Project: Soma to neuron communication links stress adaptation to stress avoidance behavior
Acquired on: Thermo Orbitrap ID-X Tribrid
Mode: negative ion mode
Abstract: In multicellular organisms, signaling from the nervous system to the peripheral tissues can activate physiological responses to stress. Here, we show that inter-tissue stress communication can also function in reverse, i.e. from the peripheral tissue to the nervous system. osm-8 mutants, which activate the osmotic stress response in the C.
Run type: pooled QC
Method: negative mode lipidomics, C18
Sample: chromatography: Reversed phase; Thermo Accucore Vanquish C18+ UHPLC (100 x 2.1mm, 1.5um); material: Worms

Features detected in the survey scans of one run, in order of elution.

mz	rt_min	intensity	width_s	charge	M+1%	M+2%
838.6746	18.78	2.9e5	8	1	64	-
721.5980	18.78	1.0e5	11	1	58	-
295.1549	18.78	5.3e4	20	-	-	-
513.2701	18.78	4.9e4	31	-	-	-
387.2384	18.78	4.7e4	44	-	-	-
330.1638	18.78	4.4e4	47	-	-	-
651.5567	18.81	2.7e5	6	-	-	-
698.6574	18.81	2.5e5	6	-	-	-
818.6869	18.81	1.8e5	6	-	-	-
890.6627	18.81	9.3e4	5	-	-	-
852.6471	18.81	6.6e4	9	-	-	-
1028.7672	18.83	3.1e5	6	1	72	-
1002.7517	18.83	1.5e5	6	-	-	-
1006.7829	18.83	6.3e4	20	1	65	-
297.2070	18.83	4.5e4	132	-	-	-
413.2906	18.83	4.4e4	15	-	-	-
695.5830	18.86	2.0e5	8	1	46	-
759.4780	18.86	1.2e5	12	2	118	-
648.5931	18.86	1.1e5	6	-	-	-
261.0978	18.88	6.1e4	195	-	-	-
772.4859	18.93	3.8e5	14	2	104	-
788.6451	18.93	1.2e5	6	-	-	-
1030.7793	18.93	1.1e5	12	1	82	-
945.7387	18.93	5.7e4	15	1	56	-
369.1551	18.93	4.8e4	94	-	-	-
313.0784	18.98	3.9e5	6	-	-	-
838.6221	18.98	3.8e5	5	-	-	-
297.0470	18.98	1.5e5	5	-	-	-
779.6762	18.98	1.4e5	6	-	-	-
273.1707	18.98	5.3e4	94	-	-	-
316.9787	19.01	4.4e4	69	-	-	-
441.2126	19.01	4.3e4	82	-	-	-
828.6477	19.03	1.4e5	11	1	59	-
666.5756	19.03	1.4e5	6	-	-	-
1016.7672	19.06	3.1e5	9	1	69	33
465.4674	19.06	1.3e5	6	-	-	-
682.6352	19.06	6.4e4	8	-	-	-
274.1376	19.06	5.5e4	84	-	-	-
825.4397	19.08	3.7e5	6	-	-	-
1046.6881	19.08	1.9e5	6	1	56	-
709.5983	19.08	1.4e5	12	1	51	-
305.0229	19.08	1.4e5	189	-	-	-
1004.7668	19.08	9.6e4	8	1	75	-
630.5825	19.08	8.2e4	6	-	-	-
993.7715	19.08	7.3e4	17	-	-	-
728.5593	19.08	5.8e4	44	-	-	-
933.7388	19.08	5.4e4	21	-	-	-
469.2287	19.08	4.7e4	73	-	-	-
453.2338	19.08	4.6e4	61	-	-	-
811.7028	19.11	3.3e5	6	-	-	-
1018.6572	19.11	1.4e5	6	-	-	-
959.7544	19.11	1.1e5	12	1	86	-
966.7515	19.11	9.4e4	12	1	94	-
451.2182	19.11	7.7e4	78	-	-	-
1020.7984	19.11	7.2e4	11	-	-	-
270.2518	19.11	5.7e4	78	-	-	-
309.2798	19.11	5.0e4	171	-	-	-
747.4783	19.11	4.4e4	8	-	-	-
479.4830	19.11	4.3e4	14	-	-	-
968.7665	19.14	1.8e5	6	1	48	-
1495.9640	19.14	1.2e5	12	1	65	-
905.7442	19.14	9.1e4	6	-	-	-
317.9766	19.14	7.8e4	76	-	-	-
754.6552	19.14	7.0e4	12	-	-	-
443.2283	19.14	6.8e4	107	-	-	-
507.2443	19.14	6.0e4	87	-	-	-
509.2601	19.14	5.7e4	23	-	-	-
399.2748	19.14	5.5e4	85	-	-	-
978.7880	19.14	5.1e4	6	-	-	-
929.7441	19.14	4.8e4	17	-	-	-
305.2484	19.14	4.3e4	52	-	-	-
800.6763	19.16	3.9e5	11	1	63	-
838.6219	19.16	3.5e5	6	1	59	-
711.6252	19.16	3.2e5	11	1	47	-
353.2694	19.16	4.9e4	120	-	-	-
358.1949	19.16	4.6e4	17	-	-	-
360.1742	19.16	4.6e4	75	-	-	-
289.0928	19.16	4.3e4	67	-	-	-
773.6615	19.19	3.8e5	9	1	43	-
964.7726	19.19	2.3e5	6	1	41	-
746.6427	19.19	1.9e5	9	1	39	-
852.6904	19.19	1.3e5	6	-	-	-
303.1084	19.19	6.5e4	136	-	-	-
519.2444	19.19	4.9e4	85	-	-	-
854.6629	19.21	2.8e5	11	1	46	-
760.4859	19.21	1.8e5	11	2	96	-
991.7917	19.21	6.2e4	9	-	-	-
992.7667	19.24	7.5e4	11	-	-	-
1014.7882	19.26	8.1e4	9	-	-	-
735.6137	19.26	7.9e4	6	-	-	-
313.0783	19.29	3.9e5	9	-	-	-
1008.7982	19.29	1.4e5	8	1	72	-
297.0470	19.29	1.3e5	9	-	-	-
954.7513	19.29	1.0e5	9	1	72	38
1042.7830	19.29	6.4e4	11	-	-	-
982.7827	19.31	2.3e5	8	1	68	-
679.5876	19.31	1.2e5	6	-	-	-
990.7885	19.31	8.0e4	11	-	-	-
947.7543	19.31	7.5e4	21	1	54	-
773.4935	19.34	2.8e5	11	2	96	-
